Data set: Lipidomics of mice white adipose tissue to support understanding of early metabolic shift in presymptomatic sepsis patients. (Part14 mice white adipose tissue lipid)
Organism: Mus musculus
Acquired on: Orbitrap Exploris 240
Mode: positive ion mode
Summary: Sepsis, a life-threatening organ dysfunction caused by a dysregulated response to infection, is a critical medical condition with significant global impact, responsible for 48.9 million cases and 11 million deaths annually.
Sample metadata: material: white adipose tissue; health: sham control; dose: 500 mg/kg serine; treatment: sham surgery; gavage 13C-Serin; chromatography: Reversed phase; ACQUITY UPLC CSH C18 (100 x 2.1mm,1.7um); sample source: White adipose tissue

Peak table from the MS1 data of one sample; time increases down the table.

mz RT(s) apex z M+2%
285.206 229 8.4e5 - -
375.283 230 6.9e5 1 -
419.292 230 5.4e6 1 8
499.334 230 5.3e6 1 7
783.647 230 2.3e6 1 14
207.174 230 1.7e6 1 -
558.407 230 9.6e5 1 -
464.410 230 7.9e5 1 -
544.390 231 1.6e6 1 -
354.409 231 1.4e6 1 -
225.221 232 9.3e5 1 -
393.336 233 3.4e6 1 -
438.394 233 1.4e6 1 -
415.318 233 1.1e6 1 -
466.425 233 1.1e6 1 -
363.326 233 7.2e5 1 -
568.493 234 7.2e5 1 -
545.418 234 1.5e6 1 -
540.462 234 1.1e6 1 -
338.342 235 5.5e6 1 3
675.677 235 1.5e6 1 11
340.394 236 2.8e6 1 -
560.423 236 1.5e6 1 7
487.334 236 9.9e5 1 -
688.162 237 2.2e6 1 49
543.402 238 6.0e6 1 -
738.507 238 2.0e6 1 11
449.324 238 1.0e6 1 -
580.494 238 1.0e6 1 -
784.548 238 8.5e5 1 13
447.383 238 8.2e5 1 -
339.289 238 7.6e5 1 -
732.496 238 6.9e5 1 -
538.447 238 3.7e6 1 -
295.227 238 3.0e6 1 -
594.509 238 3.0e6 1 -
566.478 238 2.0e6 1 -
559.376 238 1.1e6 1 -
521.420 238 1.0e6 1 -
435.308 239 1.0e6 1 -
421.289 239 9.2e5 1 -
596.488 240 9.1e5 1 -
393.336 240 1.6e6 1 -
540.426 240 1.5e6 1 -
405.335 240 9.2e5 1 -
201.112 240 8.5e5 - -
764.522 241 2.7e6 1 15
503.407 241 1.1e6 1 -
734.510 241 1.0e6 1 -
507.402 242 5.3e6 1 -
383.352 242 4.5e6 1 4
483.404 242 2.4e6 1 -
400.379 242 2.4e6 1 -
515.372 242 2.0e6 1 -
510.416 242 1.6e6 1 12
530.478 242 1.5e6 1 -
463.415 242 1.5e6 - -
225.221 242 1.3e6 1 -
568.493 242 1.2e6 1 -
456.441 242 1.0e6 1 -
523.377 242 9.8e5 1 -
412.379 242 8.3e5 1 -
596.523 242 8.1e5 1 -
313.237 242 7.9e5 1 -
531.345 242 7.6e5 1 -
582.509 242 7.6e5 1 27
558.508 242 7.5e5 1 -
428.410 242 7.3e5 1 -
505.387 242 6.2e6 1 -
586.438 242 4.6e6 1 10
513.349 242 4.1e6 1 -
556.494 242 3.7e6 1 -
545.418 242 3.0e6 1 10
500.431 242 2.6e6 1 -
528.462 242 2.5e6 1 -
521.360 242 1.8e6 1 -
421.368 242 1.4e6 1 18
542.478 242 1.3e6 1 -
669.155 242 8.8e5 1 50
544.494 242 7.8e5 1 -
568.457 242 7.4e5 1 -
561.392 242 7.0e5 - -
558.405 242 6.9e5 - -
203.179 243 5.6e6 1 2
441.373 243 3.6e6 1 5
251.201 243 1.5e6 1 -
572.422 243 1.3e6 1 -
533.420 243 1.0e6 1 -
363.326 243 7.9e5 1 -
440.410 244 1.7e6 1 -
398.399 244 7.8e5 1 -
403.318 244 4.2e6 1 -
381.336 244 3.3e6 1 -
398.363 244 3.0e6 1 -
454.426 244 2.5e6 1 -
419.292 244 1.5e6 1 -
497.339 245 4.4e6 1 19
502.426 245 1.2e6 1 -
517.437 245 1.1e6 - -
460.363 245 9.2e5 1 -
490.425 245 8.1e5 1 -
219.174 246 3.9e6 1 -
205.195 246 3.4e6 1 -
524.395 246 2.0e6 1 -
667.177 247 2.5e6 1 47
312.326 247 8.8e5 1 -
754.560 247 1.5e6 1 16
400.379 247 1.3e6 1 -
405.334 247 8.7e5 - -
456.368 248 4.0e6 1 5
836.543 248 7.2e5 1 15
201.112 249 5.8e6 1 -
238.253 249 2.0e6 1 -
624.255 249 1.4e6 1 33
484.400 249 7.9e5 1 -
519.139 249 6.0e6 1 31
461.324 250 4.6e6 1 6
477.298 250 3.2e6 1 7
531.402 250 7.6e5 1 -
503.887 251 5.7e6 2 -
1006.767 251 1.6e6 1 22
336.260 251 7.1e5 3 -
403.319 251 1.2e6 - -
424.379 251 8.4e5 - -
421.368 251 8.2e5 1 -
209.190 252 1.7e6 1 -
401.303 252 1.3e6 1 -
586.439 252 7.3e5 1 -
452.410 252 7.2e5 - -
708.496 253 1.1e6 1 -
417.334 254 2.8e6 1 -
690.450 255 1.8e6 1 12
396.356 255 1.7e6 1 -
433.308 255 9.8e5 1 -
405.334 255 1.6e6 1 -
636.520 255 7.9e5 - -
594.449 255 7.8e5 1 -
567.439 256 2.1e6 1 6
400.379 256 1.2e6 1 -
428.411 256 9.4e5 1 -
666.450 256 7.0e5 1 -
710.510 257 1.4e6 1 -
447.324 257 1.6e6 1 -
431.350 258 5.5e6 1 3
468.441 258 4.4e6 1 -
690.506 258 9.6e5 1 14
810.564 258 7.5e5 1 -
239.237 259 2.9e6 1 -
353.305 259 7.9e5 - -
580.458 259 1.4e6 1 -
688.491 259 7.6e5 1 -
403.318 260 3.3e6 1 -
513.394 260 2.1e6 1 9
576.464 260 1.2e6 1 -
398.362 260 1.2e6 1 -
780.191 260 1.1e6 1 52
295.227 260 1.0e6 1 -
758.511 260 1.0e6 1 -
419.292 260 8.1e5 1 -
548.431 260 7.3e5 1 -
836.254 260 7.2e5 1 57
553.386 261 2.3e6 1 6
412.379 261 1.9e6 1 -
670.468 261 1.7e6 1 -
726.532 261 1.5e6 1 14
582.473 261 1.2e6 1 16
395.352 261 6.1e6 - -
440.410 261 2.6e6 1 -
760.525 261 8.4e5 1 -
501.349 261 7.0e5 1 -
574.438 262 9.5e5 1 -
790.212 262 8.6e5 1 -
207.174 262 7.6e5 1 -
730.538 263 3.0e6 1 -
554.442 263 1.1e6 1 17
568.458 263 8.4e5 - -
526.410 263 4.8e6 1 7
531.365 263 1.5e6 1 -
547.339 263 8.6e5 1 -
463.339 264 6.4e6 1 6
339.289 264 4.7e6 1 3
458.384 264 3.7e6 1 5
201.112 264 3.6e6 1 -
381.336 264 2.9e6 1 -
514.447 264 7.4e5 1 -
405.373 265 5.8e6 1 4
441.358 265 3.8e6 1 5
479.313 265 2.5e6 1 7
486.415 265 1.7e6 1 -
445.365 265 1.7e6 1 -
503.887 265 1.5e6 2 -
734.511 265 1.4e6 1 -
500.431 265 9.4e5 1 -
407.352 265 2.0e6 1 -
239.237 265 1.9e6 1 -
780.576 265 1.4e6 1 17
496.472 265 9.2e5 1 -
283.227 265 8.1e5 1 -
480.441 265 7.4e5 1 -
531.402 265 7.0e5 1 -
680.523 266 1.3e6 1 -
451.415 267 1.3e6 - -
706.538 267 8.0e5 1 -
520.472 267 4.9e6 1 8
492.441 267 4.1e6 1 6
429.373 267 3.9e6 1 -
464.410 267 3.2e6 1 -
506.457 267 2.3e6 1 8
469.365 267 2.3e6 1 -
371.101 267 2.0e6 1 20
491.407 267 1.3e6 1 -
485.339 267 1.1e6 1 -
445.120 267 8.9e5 1 20
598.504 268 2.5e6 1 8
570.474 268 1.1e6 1 -
542.442 269 2.7e6 1 7
547.397 269 1.4e6 1 -
720.593 269 1.1e6 1 -
299.222 269 1.0e6 1 -
636.521 269 6.7e5 1 -
496.437 269 8.9e5 1 -
829.584 269 8.4e5 1 16
468.406 269 7.0e5 - -
422.399 270 4.0e6 1 4
822.482 270 2.4e6 1 23
461.435 271 6.0e6 1 6
211.206 271 3.4e6 1 -
363.326 271 2.2e6 1 -
445.329 271 1.7e6 1 -
225.221 271 1.7e6 1 -
519.439 271 1.6e6 1 -
774.564 271 8.1e5 1 -
207.174 271 6.9e5 - -
768.517 271 1.3e6 1 16
440.374 271 9.5e5 1 -
495.441 271 7.9e5 - -
582.473 273 3.8e6 1 8
580.457 273 2.7e6 1 -
533.419 273 1.6e6 1 -
587.428 273 1.2e6 1 -
221.190 273 1.2e6 1 -
257.211 273 1.1e6 1 -
836.580 273 9.6e5 1 -
585.412 273 9.4e5 1 -
365.342 273 8.9e5 1 -
751.620 273 5.9e6 1 14
515.410 273 5.5e6 1 -
555.402 273 5.2e6 1 8
295.227 273 3.7e6 1 -
786.564 273 3.2e6 1 12
376.313 273 2.3e6 2 -
664.491 273 2.1e6 1 8
571.376 273 1.7e6 1 9
501.390 273 1.6e6 1 -
201.112 273 1.3e6 1 -
412.306 273 7.6e5 2 -
736.551 273 7.1e5 - -
517.423 274 4.8e6 1 -
477.430 274 4.2e6 1 6
823.604 274 1.8e6 1 16
407.352 274 1.7e6 1 -
595.137 274 1.6e6 1 35
512.467 274 8.8e5 1 -
692.465 274 8.7e5 1 20
790.538 274 7.4e5 1 -
397.368 274 1.3e6 1 -
435.383 275 1.9e6 1 -
417.373 275 7.3e5 1 -
658.439 276 1.7e6 1 13
585.349 276 1.5e6 1 10
445.368 276 1.0e6 1 -
383.352 276 7.2e5 - -
467.350 276 6.9e5 1 -
734.512 277 2.6e6 1 -
732.554 277 1.8e6 1 -
552.426 277 1.8e6 1 -
716.466 278 1.2e6 1 24
431.388 278 2.8e6 1 6
688.491 278 2.6e6 1 -
494.457 278 1.1e6 1 -
449.399 279 3.1e6 1 5
471.381 279 2.7e6 1 4
736.525 279 2.0e6 1 11
466.426 279 7.6e5 1 -
211.206 280 1.9e6 - -
363.326 280 1.9e6 1 -
496.437 280 1.4e6 1 -
468.406 280 1.1e6 1 -
414.394 280 1.2e6 1 -
225.221 280 1.2e6 - -
419.350 280 1.1e6 1 -
445.329 280 1.1e6 1 -
691.539 281 2.6e6 1 11
449.324 282 1.5e6 1 -
542.442 282 4.4e6 1 -
547.397 282 2.3e6 1 -
299.222 282 1.6e6 1 -
563.371 282 8.7e5 - -
465.298 282 7.6e5 - -
598.504 283 3.4e6 1 -
710.512 283 2.4e6 1 -
570.474 283 1.8e6 1 -
383.352 283 1.1e6 1 -
447.345 283 8.9e5 - -
365.342 283 8.1e5 - -
484.401 283 7.8e5 1 -
552.197 284 5.6e6 1 23
533.418 284 7.4e5 - -
470.420 284 7.2e5 - -
405.334 284 7.0e5 - -
552.426 284 3.7e6 1 11
612.483 284 1.8e6 1 -
557.381 284 1.4e6 1 -
690.506 284 9.5e5 - -
512.467 285 4.1e6 1 -
445.120 285 2.2e6 1 20
299.062 285 2.1e6 1 -
781.187 285 1.9e6 1 63
503.107 285 7.7e5 - -
268.978 285 6.7e5 - -
797.161 286 5.9e6 1 64
203.086 286 3.2e6 - -
777.160 286 2.4e6 - -
371.101 286 2.3e6 1 21
355.070 286 2.0e6 1 -
803.244 286 1.8e6 - -
790.248 286 1.7e6 - -
706.538 286 1.7e6 1 -
608.489 286 1.3e6 - -
817.259 286 1.2e6 - -
359.028 286 1.2e6 - -
573.356 286 1.0e6 1 -
389.112 286 8.9e5 - -
223.063 286 8.3e5 - -
791.249 286 1.8e6 1 34
580.457 286 1.2e6 - -
779.325 286 1.0e6 - -
407.352 286 9.3e5 - -
285.009 286 7.3e5 - -
225.043 286 7.0e5 - -
381.315 287 2.2e6 1 -
704.213 287 7.7e5 - -
698.499 288 2.4e6 1 -
653.441 288 1.4e6 1 -
417.334 288 9.1e5 - -
540.426 288 2.5e6 - -
541.425 288 1.6e6 1 -
778.538 288 1.6e6 1 -
744.518 288 7.1e5 - -
744.553 288 7.0e5 - -
545.381 288 6.8e5 1 -
740.522 289 3.9e6 1 12
384.384 289 2.5e6 1 -
512.431 289 2.4e6 1 -
517.386 289 1.8e6 1 -
592.530 289 8.6e5 1 -
533.360 289 8.0e5 - -
257.211 289 7.6e5 - -
628.493 289 1.4e6 1 -
633.449 289 9.9e5 1 -
255.195 289 8.5e5 - -
480.441 290 1.4e6 1 -
477.355 290 1.3e6 - -
353.305 290 1.1e6 1 -
498.452 290 6.8e5 1 -
760.527 291 4.1e6 1 -
409.368 291 3.5e6 1 -
582.473 291 7.4e5 1 -
552.197 291 2.0e6 1 27
751.620 292 3.7e6 1 13
596.489 292 3.5e6 1 -
573.413 292 3.4e6 1 -
610.504 292 2.2e6 1 -
376.313 292 2.0e6 2 -
325.237 292 1.8e6 1 -
724.608 292 1.3e6 1 16
588.455 292 1.0e6 1 -
828.554 292 9.8e5 1 19
515.365 292 6.9e5 1 -
812.580 293 2.3e6 1 14
673.502 293 2.0e6 1 17
668.546 293 1.8e6 1 10
589.387 293 1.4e6 1 10
696.577 293 7.5e5 1 -
461.399 293 6.7e5 1 -
752.581 293 8.2e5 1 12
712.528 295 3.9e6 1 10
431.350 295 2.4e6 1 -
454.426 295 1.5e6 1 -
790.211 295 7.3e5 1 59
466.426 295 5.8e6 1 -
471.381 295 2.5e6 1 -
494.457 295 2.3e6 1 -
449.399 295 1.3e6 1 -
508.473 295 1.3e6 1 -
487.355 295 8.4e5 1 -
762.540 296 4.2e6 1 -
522.488 296 2.8e6 1 8
447.323 296 7.1e5 1 -
692.465 297 1.6e6 1 16
